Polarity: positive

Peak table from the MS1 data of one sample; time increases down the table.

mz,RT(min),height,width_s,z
141.964,4.49,4.1e1,43,-
496.223,4.49,3.2e1,2,-
737.087,4.49,3.1e1,3,-
736.743,4.49,2.1e1,4,-
112.959,4.49,1.2e1,6,-
111.989,4.50,1.8e1,8,-
737.414,4.50,1.7e1,4,-
156.969,4.51,1.0e1,5,-
100.513,4.52,1.4e1,3,-
593.158,4.52,1.2e1,6,-
715.140,4.53,5.0e1,3,1
565.162,4.53,3.2e1,4,-
596.183,4.53,2.7e1,7,-
145.933,4.54,1.1e1,3,-
111.021,4.56,4.4e1,21,-
159.974,4.56,1.1e1,3,-
757.207,4.57,4.8e1,3,1
577.165,4.58,2.2e1,8,-
788.218,4.59,1.8e1,3,-
114.973,4.60,1.6e1,3,-
159.966,4.62,1.2e1,9,-
130.012,4.63,1.9e1,10,-
156.971,4.63,1.0e1,5,-
186.962,4.64,3.1e1,13,-
193.093,4.64,2.6e1,3,-
100.512,4.64,1.0e1,6,-
595.173,4.65,3.7e1,7,-
137.063,4.65,2.5e1,3,-
115.968,4.65,1.2e1,3,-
521.211,4.66,2.9e1,4,-
594.153,4.66,1.7e1,5,-
112.961,4.68,1.0e1,5,-
165.060,4.68,3.2e1,3,-
360.158,4.68,1.4e1,4,-
158.009,4.70,3.1e1,11,-
464.140,4.72,3.9e1,3,-
579.149,4.74,1.2e1,2,-
110.021,4.74,1.9e1,16,-
102.015,4.74,1.4e1,7,-
655.195,4.75,2.8e1,3,-
100.512,4.75,1.1e1,4,-
114.978,4.76,9.1e0,4,-
479.122,4.77,2.5e1,4,-
322.066,4.77,1.6e1,4,-
112.018,4.78,2.3e1,7,-
158.009,4.79,2.2e1,8,-
207.068,4.81,2.0e1,3,-
115.966,4.81,1.6e1,2,-
154.993,4.81,1.1e1,4,-
595.174,4.82,4.2e1,21,1
624.294,4.82,2.1e1,3,-
172.002,4.84,9.1e0,4,-
855.159,4.85,4.6e1,3,-
165.059,4.85,2.5e1,2,-
428.578,4.85,1.6e1,2,-
1625.386,4.85,1.5e1,3,-
156.970,4.85,9.1e0,6,-
177.058,4.85,5.3e1,4,-
195.068,4.85,1.5e1,4,-
795.135,4.86,4.4e1,3,-
793.205,4.86,4.2e1,4,-
813.182,4.86,2.3e1,4,-
399.064,4.86,1.1e1,4,-
1536.374,4.86,1.1e1,2,-
817.251,4.86,9.1e0,3,-
785.197,4.87,2.3e1,3,-
798.172,4.87,2.2e1,3,-
770.214,4.87,2.2e1,3,-
1565.358,4.87,2.1e1,2,-
772.507,4.87,1.5e1,4,-
100.511,4.88,9.1e0,4,-
111.985,4.89,1.4e1,5,-
413.569,4.89,1.2e1,5,-
130.014,4.90,1.4e1,7,-
385.134,4.90,3.9e1,3,-
624.295,4.90,1.5e1,5,-
708.105,4.90,9.4e0,3,-
159.967,4.90,9.1e0,3,-
102.016,4.91,1.4e1,5,-
158.005,4.92,2.3e1,8,-
463.126,4.93,2.5e1,2,-
139.990,4.94,9.9e0,7,-
207.072,4.95,3.5e1,4,-
581.151,4.96,2.1e1,2,-
355.123,4.98,2.4e1,2,-
156.969,4.99,1.0e1,6,-
578.175,5.00,1.5e1,4,-
742.213,5.00,1.1e1,5,-
115.966,5.01,1.4e1,7,-
141.966,5.01,3.5e1,4,-
102.019,5.01,1.0e1,4,-
594.272,5.02,2.4e1,6,-
145.930,5.02,1.1e1,4,-
169.981,5.04,1.3e1,6,-
145.934,5.06,1.3e1,6,-
143.043,5.06,1.1e1,3,-
158.005,5.07,3.2e1,5,-
139.990,5.09,9.7e0,8,-
159.976,5.10,9.1e0,4,-
111.986,5.11,2.1e1,12,-
114.973,5.12,9.1e0,4,-
569.189,5.13,3.1e1,4,-
552.259,5.13,1.3e1,3,-
787.221,5.13,1.3e1,4,-
156.972,5.13,1.3e1,5,-
307.107,5.13,1.0e1,4,-
569.202,5.14,3.2e1,4,1
802.248,5.14,2.3e1,3,-
154.996,5.14,1.7e1,7,-
801.235,5.15,5.3e1,4,-
595.170,5.15,3.4e1,4,-
169.986,5.16,1.3e1,9,-
102.021,5.16,1.2e1,3,-
639.205,5.18,2.6e1,3,-
799.184,5.18,2.5e1,3,-
117.962,5.18,1.0e1,5,-
115.970,5.19,2.0e1,10,-
114.974,5.19,1.4e1,5,-
145.937,5.19,1.2e1,4,-
158.006,5.22,1.9e1,4,-
130.012,5.23,1.7e1,10,-
247.986,5.23,1.3e1,4,-
186.961,5.23,3.6e1,9,-
115.964,5.25,1.0e1,7,-
184.978,5.25,9.8e0,5,-
102.019,5.27,2.1e1,5,-
158.009,5.29,3.0e1,6,-
731.275,5.29,1.1e1,3,-
100.507,5.29,9.1e0,2,-
829.199,5.29,5.3e1,4,1
1039.198,5.29,5.1e1,4,-
592.064,5.29,4.5e1,3,-
633.090,5.29,1.9e1,4,-
522.252,5.29,1.6e1,5,-
829.189,5.30,4.4e1,4,1
496.142,5.30,3.5e1,4,-
605.098,5.30,1.6e1,3,-
426.034,5.31,1.1e1,4,-
141.961,5.34,2.9e1,5,-
845.225,5.34,2.6e1,3,-
186.964,5.34,3.9e1,5,-
156.976,5.34,1.7e1,5,-
172.000,5.34,1.3e1,13,-
247.140,5.34,1.2e1,3,-
191.147,5.35,2.9e1,3,-
195.144,5.35,2.3e1,4,-
416.265,5.35,1.8e1,4,-
267.065,5.35,1.2e1,3,-
424.122,5.35,1.2e1,5,-
169.987,5.36,1.3e1,6,-
114.976,5.36,1.1e1,5,-
102.016,5.38,1.4e1,7,-
115.970,5.39,1.4e1,8,-
186.966,5.40,3.9e1,3,-
141.964,5.40,3.1e1,21,-
159.970,5.40,1.6e1,6,-
110.019,5.40,1.5e1,4,-
111.988,5.40,2.0e1,8,-
112.962,5.40,1.2e1,6,-
100.511,5.42,1.9e1,4,-
169.981,5.42,1.2e1,4,-
659.207,5.46,5.3e1,3,1
110.020,5.48,1.9e1,9,-
380.133,5.49,1.3e1,2,-
117.938,5.49,1.0e1,4,-
155.002,5.50,1.1e1,3,-
156.974,5.51,1.7e1,3,-
771.226,5.51,1.6e1,5,-
145.934,5.51,1.6e1,6,-
111.985,5.52,1.5e1,5,-
516.169,5.53,2.7e1,2,-
714.206,5.54,1.6e1,3,-
711.196,5.54,9.1e0,4,-
801.231,5.56,4.3e1,4,-
130.012,5.56,1.4e1,16,-
145.937,5.56,1.1e1,3,-
801.242,5.57,2.3e1,4,-
666.217,5.58,1.7e1,4,-
154.996,5.58,1.4e1,16,-
159.971,5.58,9.8e0,8,-
112.964,5.59,1.5e1,10,-
115.968,5.60,2.0e1,10,-
100.512,5.60,1.1e1,5,-
130.973,5.61,5.0e1,6,-
890.836,5.62,1.5e1,4,-
169.987,5.63,1.6e1,6,-
111.984,5.65,1.4e1,5,-
241.891,5.65,1.1e1,4,-
143.967,5.65,1.0e1,3,-
102.017,5.66,1.7e1,12,-
891.086,5.66,1.6e1,5,-
172.002,5.66,1.2e1,7,-
186.963,5.67,5.0e1,15,-
158.008,5.67,3.3e1,19,-
100.512,5.67,1.2e1,4,-
112.960,5.67,9.1e0,3,-
771.260,5.68,1.8e1,4,-
659.172,5.70,2.7e1,3,-
114.978,5.70,1.2e1,5,-
739.191,5.71,1.4e1,4,-
